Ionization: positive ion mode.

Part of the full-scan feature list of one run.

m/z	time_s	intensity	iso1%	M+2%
280.095	450	6.9e3	-	-
546.485	451	6.7e3	-	-
149.081	451	5.3e3	-	-
256.263	451	2.0e4	18	-
343.286	451	1.5e4	46	-
427.304	451	6.8e3	-	-
381.299	452	5.7e3	-	-
237.222	452	5.4e4	-	-
352.178	452	1.5e4	23	37
311.151	452	1.4e4	26	43
238.222	452	8.3e3	-	-
255.232	452	6.9e3	-	-
318.226	452	5.6e3	35	-
293.178	452	5.5e3	-	-
219.210	453	1.7e4	18	-
334.204	453	6.3e3	20	-
229.142	453	5.4e3	-	-
735.670	453	2.3e4	-	-
742.780	453	1.9e4	-	-
796.545	453	1.1e4	39	-
455.181	454	4.0e4	22	-
368.199	454	3.3e4	44	-
714.737	454	3.3e4	13	-
473.416	454	3.0e4	6	-
308.132	454	2.5e4	14	-
377.185	454	1.9e4	43	-
804.398	454	1.2e4	35	-
325.139	454	1.2e4	17	-
753.360	454	1.1e4	46	42
378.183	454	9.7e3	39	-
529.255	454	9.0e3	30	-
360.210	454	8.8e3	56	-
484.436	454	2.9e4	30	5
159.076	454	2.2e4	8	-
585.322	454	5.2e3	-	-
510.451	455	3.4e4	31	5
741.404	455	5.6e4	-	-
259.170	455	2.3e4	20	-
603.534	455	1.2e4	43	-
605.550	455	1.1e4	39	-
717.683	455	8.8e3	-	-
411.181	455	8.6e3	-	-
305.562	455	4.8e4	16	-
288.239	455	4.3e4	-	-
746.596	455	4.3e4	36	-
221.154	455	4.2e4	12	-
733.381	455	2.8e4	43	-
327.216	455	2.5e4	32	-
235.169	455	2.3e4	22	-
118.064	455	2.2e4	-	-
782.851	455	2.2e4	-	-
359.167	455	1.6e4	23	-
669.416	455	1.6e4	37	-
794.592	455	1.5e4	38	-
207.136	455	1.3e4	-	-
687.389	455	1.3e4	43	45
627.534	455	1.1e4	-	-
734.568	455	9.6e3	-	-
128.061	455	7.2e3	-	-
770.612	455	6.8e3	38	-
223.167	455	6.3e3	-	-
203.178	455	6.0e3	-	-
177.163	455	5.5e3	-	-
633.523	455	5.3e3	44	-
270.279	456	3.8e4	16	-
744.581	456	1.9e4	-	-
730.539	456	1.8e4	-	-
850.553	456	1.6e4	-	-
772.614	456	1.3e4	38	41
812.609	456	1.1e4	-	-
745.594	456	8.5e3	-	-
755.536	456	7.9e3	-	-
813.684	456	7.0e3	45	29
245.224	456	7.0e3	-	-
365.162	456	6.4e3	-	-
115.053	456	5.9e3	-	-
856.572	456	5.6e3	-	-
731.531	456	5.5e3	-	-
131.084	456	5.5e3	-	-
791.564	456	5.2e3	-	-
480.345	457	3.5e4	22	7
502.326	457	7.0e3	28	-
536.470	457	5.2e3	38	-
282.281	457	3.3e4	18	-
425.287	457	1.3e4	21	-
368.426	457	6.1e4	23	3
407.314	459	7.4e3	25	-
174.127	459	5.7e3	-	-
369.209	459	2.0e4	24	-
387.182	460	3.1e4	22	36
199.187	460	9.2e3	-	-
375.227	460	2.8e4	19	-
506.361	460	8.0e3	31	-
259.242	461	5.1e3	-	-
281.247	461	3.6e4	-	-
319.194	461	2.8e4	19	-
788.620	461	1.9e4	-	-
546.487	461	1.1e4	35	-
583.323	461	1.1e4	-	-
312.199	461	9.8e3	-	-
783.074	461	8.2e3	-	-
301.074	461	8.0e3	20	-
740.534	461	7.8e3	-	-
565.313	461	7.0e3	33	-
161.131	461	6.8e3	-	-
896.536	461	6.5e3	38	-
193.157	461	6.4e3	-	-
341.160	461	6.1e3	-	-
207.173	461	5.7e3	-	-
133.100	461	5.1e3	-	-
782.851	462	5.9e4	9	-
754.534	462	5.2e4	30	-
752.521	462	5.0e4	35	-
766.570	462	4.4e4	38	-
850.553	462	4.3e4	36	13
802.536	462	3.9e4	-	-
854.567	462	3.5e4	44	-
794.591	462	3.2e4	32	-
325.210	462	2.3e4	-	-
812.555	462	1.9e4	35	-
723.498	462	1.7e4	-	-
335.165	462	1.6e4	21	-
790.563	462	1.4e4	-	-
742.553	462	1.4e4	-	-
856.577	462	1.4e4	35	26
413.267	462	1.3e4	24	-
876.567	462	1.3e4	45	20
792.584	462	1.3e4	-	-
808.873	462	1.1e4	-	-
666.479	462	9.7e3	-	-
824.554	462	9.2e3	-	-
707.375	462	9.1e3	-	-
725.830	462	9.0e3	-	-
639.389	462	8.9e3	38	51
393.198	462	8.5e3	24	-
814.564	462	8.5e3	-	-
494.317	462	8.4e3	-	-
722.509	462	8.2e3	-	-
577.519	462	8.2e3	-	-
175.147	462	7.7e3	-	-
189.164	462	7.3e3	-	-
344.238	462	7.2e3	-	-
700.501	462	6.6e3	-	-
437.197	462	6.4e3	26	-
816.577	462	6.1e3	-	-
149.131	462	6.1e3	-	-
147.115	462	5.8e3	-	-
163.147	462	5.6e3	-	-
179.142	462	5.3e3	-	-
361.234	462	1.4e4	28	-
344.243	462	7.7e3	37	25
848.539	462	7.6e3	28	-
360.222	462	7.5e3	-	-
793.564	462	7.2e3	-	-
624.319	462	5.5e3	-	-
872.536	462	5.0e3	-	-
623.316	463	2.0e4	-	-
339.289	463	3.5e4	22	-
357.299	463	1.8e4	24	-
265.250	463	1.5e4	18	-
247.241	463	5.4e3	-	-
407.315	464	2.5e4	23	-
429.298	464	2.1e4	25	-
353.266	464	1.2e4	-	-
415.234	464	1.0e4	-	-
185.117	464	8.7e3	-	-
770.611	465	5.2e3	-	-
229.142	467	7.3e3	-	-
510.356	467	4.4e4	24	-
210.127	468	1.4e4	18	-
488.358	468	3.3e4	24	-
615.378	468	7.5e3	29	-
104.106	468	5.8e3	-	-
472.364	468	5.4e3	-	-
552.401	468	5.0e4	25	-
574.384	468	2.4e4	30	-
665.465	469	8.2e3	-	-
538.487	469	6.9e3	-	-
512.493	469	2.4e4	-	-
331.263	469	2.0e4	22	-
375.228	469	1.2e4	-	-
387.182	469	5.1e3	-	-
339.289	470	7.4e4	20	-
357.299	470	4.7e4	19	-
379.282	470	3.3e4	20	-
265.253	470	3.1e4	16	-
247.241	470	1.1e4	20	-
441.250	470	8.2e3	28	-
513.505	470	6.8e3	24	-
536.371	470	4.9e4	-	-
558.353	470	1.9e4	-	-
559.365	470	5.4e3	-	-
194.153	470	1.7e4	-	-
770.612	471	5.2e3	-	-
578.418	471	1.9e4	23	-
792.567	471	6.2e3	-	-
236.070	471	5.3e3	-	-
307.264	471	6.6e4	18	-
363.182	471	2.1e4	21	39
351.227	471	9.1e3	-	-
600.398	471	8.1e3	-	-
289.250	471	6.0e3	-	-
99.512	472	1.2e4	-	-
90.507	472	4.2e4	-	-
355.067	472	1.4e4	28	-
559.132	473	3.4e4	47	32
98.961	473	1.7e4	-	-
371.101	473	1.6e4	37	22
387.301	473	1.0e4	24	-
165.989	473	1.2e4	-	-
868.545	473	8.8e3	-	-
236.073	473	5.3e3	-	-
100.956	474	7.4e3	-	-
723.507	474	7.6e3	-	-
100.510	474	5.6e3	-	-
867.541	475	2.1e4	-	-
91.504	475	1.5e4	-	-
882.492	475	5.1e3	-	-
893.557	475	7.4e3	-	-
143.959	476	9.7e3	-	-
141.983	476	3.8e4	-	-
525.370	476	5.9e3	-	-
413.320	476	2.3e4	28	-
472.359	476	7.5e3	-	-
229.139	477	7.8e3	-	-
140.996	477	1.4e4	-	-
428.335	477	7.8e3	-	-
186.981	477	6.8e3	-	-
328.319	477	5.4e3	-	-
184.985	478	1.7e4	-	-
472.366	478	6.8e3	-	-
142.988	479	6.0e3	-	-
538.330	479	2.7e4	24	-
494.586	479	2.2e4	-	-
473.300	479	7.6e3	-	-
322.347	479	7.2e3	27	-
718.552	479	5.5e3	-	-
536.408	480	6.3e3	-	-
125.986	480	2.9e4	-	-
256.264	480	9.3e3	-	-
280.095	480	7.5e3	-	-
310.310	480	7.4e3	-	-
393.212	480	7.4e3	-	-
111.020	481	5.1e3	-	-
542.357	481	6.6e4	24	4
675.542	481	5.6e4	35	8
759.571	481	3.9e4	-	-
389.197	481	2.8e4	23	39
377.241	481	2.5e4	21	-
760.866	481	2.2e4	8	-
728.579	481	1.4e4	-	-
564.340	481	9.9e3	-	-
387.197	481	5.4e3	25	-
562.423	481	5.3e3	32	-
788.608	481	2.4e4	-	-
747.602	481	1.5e4	-	-
748.527	482	2.0e4	-	-
734.567	482	1.1e4	-	-
812.607	482	1.0e4	-	-
744.574	482	2.3e4	-	-
591.380	482	1.2e4	34	-
184.073	482	2.2e4	-	-
560.405	482	1.5e4	-	-
889.526	483	8.4e3	46	-
538.423	483	2.7e4	25	-
540.534	483	1.9e4	34	6
799.544	483	6.4e3	-	-
706.591	484	1.7e4	-	-
564.439	485	1.7e4	29	-
718.550	485	7.3e3	36	-
198.185	485	7.4e4	-	-
586.420	485	1.0e4	31	-
395.222	486	2.8e4	22	37
796.518	486	6.9e3	-	-
702.551	486	1.3e4	-	-
546.391	488	2.7e4	29	-
236.073	488	6.3e3	15	-
568.372	488	1.3e4	33	-
493.313	489	4.9e4	-	-
770.501	489	1.4e4	70	-
339.183	489	1.3e4	22	39
582.369	489	9.6e3	19	-
803.522	489	9.3e3	-	-
378.207	489	6.0e3	26	-
723.535	489	7.3e4	49	-
754.535	489	7.1e4	29	-
697.525	489	6.6e4	34	5
752.521	489	5.5e4	31	-
850.552	489	4.2e4	35	16
834.598	489	4.1e4	28	23
794.591	489	3.8e4	30	38
804.839	489	3.7e4	6	6
265.253	489	3.5e4	20	-
802.536	489	3.5e4	-	-
854.565	489	3.1e4	42	-
798.540	489	2.5e4	-	-
783.074	489	2.4e4	7	-
792.568	489	2.4e4	38	-
808.873	489	2.3e4	-	-
856.578	489	2.3e4	31	19
740.534	489	2.3e4	59	-
380.209	489	2.0e4	24	38
872.537	489	1.9e4	40	17
742.551	489	1.6e4	37	-
820.523	489	1.5e4	37	36
725.830	489	1.3e4	-	-
876.568	489	1.3e4	43	18
745.480	489	1.2e4	-	-
749.525	489	1.1e4	62	-
840.582	489	9.8e3	-	-
764.547	489	9.7e3	31	-
783.217	489	8.0e3	-	-
818.600	489	7.7e3	27	-
848.540	489	7.3e3	27	-
729.583	489	7.0e3	-	-
780.837	489	6.5e3	-	-
898.545	489	6.2e3	37	-
283.265	489	5.9e3	-	-
700.497	489	5.6e3	-	-
537.340	489	4.3e4	26	5
449.288	489	4.3e4	21	-
814.568	489	2.9e4	32	29
701.556	489	2.6e4	54	-
625.392	489	2.4e4	30	8
812.560	489	1.8e4	32	-
413.266	489	1.5e4	25	-
846.533	489	6.4e3	34	-
898.553	489	6.3e3	36	23
378.211	489	6.2e3	25	-
247.241	489	6.0e3	23	-
714.510	489	5.7e3	35	-
681.576	490	1.2e4	40	9
494.317	490	1.0e4	-	-
713.445	490	6.1e3	-	-
581.367	490	3.6e4	-	-
651.566	490	7.9e3	40	-
136.021	491	6.7e3	-	-
425.214	491	8.9e3	-	-
197.172	492	2.3e4	-	-
788.606	492	1.7e4	-	-
590.453	492	8.3e3	37	-
812.607	492	6.9e3	-	-
383.203	493	1.2e4	-	-
310.309	493	3.0e4	22	5
354.283	493	7.6e3	-	-
284.295	494	4.1e4	18	-
473.300	494	2.7e4	22	5
451.317	494	2.2e4	22	-
494.565	495	1.1e4	36	7
472.366	495	5.4e3	-	-
361.233	496	1.1e4	-	-
229.139	496	9.5e3	-	-
359.240	497	8.4e3	-	-
406.265	497	6.8e3	-	-
261.130	497	7.9e3	-	-
236.070	497	7.0e3	-	-
336.324	498	5.6e3	-	-
357.137	498	8.4e3	-	-
428.335	498	6.4e3	-	-
568.428	498	6.1e3	39	-
472.361	499	6.2e3	-	-
166.104	501	6.7e3	-	-
767.572	501	5.5e3	-	-
236.073	501	6.9e3	17	-
229.142	502	9.8e3	-	-
665.467	502	5.4e3	-	-
341.304	502	1.2e4	21	-
312.091	502	6.4e3	21	-
633.150	503	9.0e3	52	41
371.102	503	6.2e3	34	23
355.068	503	5.2e3	36	-
472.366	504	5.1e3	-	-
229.139	505	9.5e3	-	-
359.243	506	6.6e3	23	-
299.139	506	5.4e3	-	-
522.596	507	1.4e4	34	7
708.503	508	1.4e4	45	-
229.142	508	9.7e3	-	-
685.434	508	8.3e3	44	10
663.453	508	1.7e4	-	-
217.104	508	8.1e3	-	-
236.073	508	7.0e3	-	-
149.082	508	5.2e3	-	-
732.554	508	3.6e4	35	-
737.515	508	6.0e3	48	-
220.023	508	5.4e3	-	-
567.379	509	1.5e4	29	9
415.334	509	5.1e3	29	-
688.535	509	1.8e4	44	12
693.493	509	1.1e4	39	9
593.394	510	6.4e3	38	17
649.464	510	1.8e4	35	7
332.334	510	1.9e4	-	-
312.328	510	1.1e4	-	-
167.994	510	7.3e3	-	-
478.335	510	6.6e3	-	-
280.096	510	6.5e3	-	-
644.508	511	2.2e4	33	-
229.142	511	9.7e3	-	-
605.438	511	2.9e4	31	-
